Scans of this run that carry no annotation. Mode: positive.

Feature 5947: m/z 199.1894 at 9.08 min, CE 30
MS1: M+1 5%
|| MZ || RelativeIntensity ||
|| 199.1894 || 1.00 ||
|| 74.0967 || 0.01 ||

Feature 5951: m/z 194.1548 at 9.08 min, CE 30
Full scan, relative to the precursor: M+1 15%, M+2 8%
|| MZ || RelativeIntensity ||
|| 194.1547 || 1.00 ||
|| 135.0447 || 0.03 ||
|| 98.0604 || 0.01 ||

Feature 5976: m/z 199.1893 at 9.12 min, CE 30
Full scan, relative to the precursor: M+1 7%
|| MZ || RelativeIntensity ||
|| 199.1895 || 1.00 ||
|| 100.0756 || 0.01 ||
|| 74.0965 || 0.01 ||

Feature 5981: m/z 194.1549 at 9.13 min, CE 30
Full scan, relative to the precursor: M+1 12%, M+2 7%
|| MZ || RelativeIntensity ||
|| 194.1547 || 1.00 ||
|| 135.0446 || 0.02 ||
|| 98.0604 || 0.01 ||
|| 84.0448 || 0.01 ||

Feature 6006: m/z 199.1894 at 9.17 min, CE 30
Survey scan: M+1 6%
|| MZ || RelativeIntensity ||
|| 199.1894 || 1.00 ||
|| 74.0967 || 0.01 ||

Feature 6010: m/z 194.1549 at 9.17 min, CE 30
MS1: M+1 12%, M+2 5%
|| MZ || RelativeIntensity ||
|| 194.1547 || 1.00 ||
|| 135.0446 || 0.03 ||
|| 98.0601 || 0.01 ||

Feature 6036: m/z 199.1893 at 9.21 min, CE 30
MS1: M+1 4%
|| MZ || RelativeIntensity ||
|| 199.1895 || 1.00 ||
|| 100.0761 || 0.01 ||
|| 83.0857 || 0.01 ||
|| 74.0967 || 0.01 ||

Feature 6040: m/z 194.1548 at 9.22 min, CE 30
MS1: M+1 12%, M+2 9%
|| MZ || RelativeIntensity ||
|| 194.1547 || 1.00 ||
|| 135.0446 || 0.03 ||
|| 98.0603 || 0.01 ||

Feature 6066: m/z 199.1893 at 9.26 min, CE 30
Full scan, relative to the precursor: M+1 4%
|| MZ || RelativeIntensity ||
|| 199.1894 || 1.00 ||
|| 83.0858 || 0.01 ||
|| 74.0966 || 0.01 ||

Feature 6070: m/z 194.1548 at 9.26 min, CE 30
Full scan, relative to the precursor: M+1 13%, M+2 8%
|| MZ || RelativeIntensity ||
|| 194.1547 || 1.00 ||
|| 135.0446 || 0.03 ||
|| 98.0602 || 0.01 ||

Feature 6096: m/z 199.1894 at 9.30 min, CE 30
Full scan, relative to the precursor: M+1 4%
|| MZ || RelativeIntensity ||
|| 199.1895 || 1.00 ||
|| 83.0858 || 0.01 ||
|| 74.0967 || 0.01 ||

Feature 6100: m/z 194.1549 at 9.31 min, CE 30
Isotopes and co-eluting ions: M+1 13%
|| MZ || RelativeIntensity ||
|| 194.1548 || 1.00 ||
|| 135.0445 || 0.03 ||
|| 98.0603 || 0.01 ||

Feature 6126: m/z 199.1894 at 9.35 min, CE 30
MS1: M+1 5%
|| MZ || RelativeIntensity ||
|| 199.1895 || 1.00 ||
|| 83.0859 || 0.01 ||
|| 74.0966 || 0.01 ||

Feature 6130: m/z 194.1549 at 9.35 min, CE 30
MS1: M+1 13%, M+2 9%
|| MZ || RelativeIntensity ||
|| 194.1547 || 1.00 ||
|| 135.0447 || 0.03 ||
|| 98.0603 || 0.01 ||

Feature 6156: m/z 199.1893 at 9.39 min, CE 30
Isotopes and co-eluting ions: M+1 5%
|| MZ || RelativeIntensity ||
|| 199.1895 || 1.00 ||
|| 100.0758 || 0.01 ||
|| 74.0967 || 0.01 ||

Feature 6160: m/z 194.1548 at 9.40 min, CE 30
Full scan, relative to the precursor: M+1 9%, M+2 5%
|| MZ || RelativeIntensity ||
|| 194.1547 || 1.00 ||
|| 135.0445 || 0.03 ||
|| 98.0603 || 0.01 ||

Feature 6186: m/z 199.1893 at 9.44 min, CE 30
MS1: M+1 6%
|| MZ || RelativeIntensity ||
|| 199.1894 || 1.00 ||
|| 83.0859 || 0.01 ||
|| 74.0966 || 0.01 ||

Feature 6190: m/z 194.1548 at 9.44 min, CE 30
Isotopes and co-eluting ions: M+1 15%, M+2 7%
|| MZ || RelativeIntensity ||
|| 194.1547 || 1.00 ||
|| 135.0447 || 0.02 ||
|| 98.0604 || 0.01 ||

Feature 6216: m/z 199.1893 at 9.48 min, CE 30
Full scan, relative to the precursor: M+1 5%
|| MZ || RelativeIntensity ||
|| 199.1895 || 1.00 ||
|| 74.0967 || 0.01 ||

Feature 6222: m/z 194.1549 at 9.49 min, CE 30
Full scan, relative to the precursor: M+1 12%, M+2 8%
|| MZ || RelativeIntensity ||
|| 194.1547 || 1.00 ||
|| 135.0446 || 0.03 ||
|| 98.0603 || 0.01 ||

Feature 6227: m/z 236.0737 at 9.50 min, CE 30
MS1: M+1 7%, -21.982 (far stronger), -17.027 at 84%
|| MZ || RelativeIntensity ||
|| 236.0723 || 0.23 ||
|| 219.0484 || 1.00 ||
|| 171.1209 || 0.04 ||
|| 141.0012 || 0.29 ||
|| 104.0711 || 0.40 ||

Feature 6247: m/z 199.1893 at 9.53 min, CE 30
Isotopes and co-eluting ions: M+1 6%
|| MZ || RelativeIntensity ||
|| 199.1895 || 1.00 ||
|| 100.0758 || 0.01 ||
|| 74.0966 || 0.01 ||

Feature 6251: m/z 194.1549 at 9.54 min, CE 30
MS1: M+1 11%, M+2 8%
|| MZ || RelativeIntensity ||
|| 194.1548 || 1.00 ||
|| 135.0445 || 0.02 ||
|| 98.0603 || 0.01 ||

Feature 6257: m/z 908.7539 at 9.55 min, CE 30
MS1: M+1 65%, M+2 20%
|| MZ || RelativeIntensity ||
|| 859.0224 || 0.23 ||
|| 619.8384 || 0.22 ||
|| 561.8589 || 0.22 ||
|| 306.8622 || 0.23 ||
|| 197.0819 || 1.00 ||
|| 103.9795 || 0.25 ||
|| 81.0704 || 0.26 ||

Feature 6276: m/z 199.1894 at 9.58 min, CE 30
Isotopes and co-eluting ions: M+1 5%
|| MZ || RelativeIntensity ||
|| 199.1895 || 1.00 ||
|| 74.0967 || 0.01 ||

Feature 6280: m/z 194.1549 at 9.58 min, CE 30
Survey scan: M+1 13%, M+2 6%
|| MZ || RelativeIntensity ||
|| 194.1547 || 1.00 ||
|| 135.0444 || 0.03 ||
|| 98.0602 || 0.01 ||

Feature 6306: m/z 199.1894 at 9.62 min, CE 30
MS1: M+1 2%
|| MZ || RelativeIntensity ||
|| 199.1896 || 1.00 ||
|| 83.0858 || 0.01 ||
|| 74.0968 || 0.01 ||

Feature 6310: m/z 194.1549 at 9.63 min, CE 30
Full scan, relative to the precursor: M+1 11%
|| MZ || RelativeIntensity ||
|| 194.1547 || 1.00 ||
|| 135.0443 || 0.02 ||
|| 98.0604 || 0.01 ||

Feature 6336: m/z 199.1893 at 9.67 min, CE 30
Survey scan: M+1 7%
|| MZ || RelativeIntensity ||
|| 199.1895 || 1.00 ||
|| 74.0966 || 0.01 ||

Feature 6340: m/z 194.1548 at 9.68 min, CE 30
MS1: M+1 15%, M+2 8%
|| MZ || RelativeIntensity ||
|| 194.1547 || 1.00 ||
|| 135.0445 || 0.02 ||
|| 98.0603 || 0.01 ||

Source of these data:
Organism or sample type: Homo sapiens
Instrument: Thermo Q Exactive Plus Orbitrap
Time: time point 11
Method: CSH, positive mode
Material: jejunum lumen supernatant
Run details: factor: Time point 11
Study: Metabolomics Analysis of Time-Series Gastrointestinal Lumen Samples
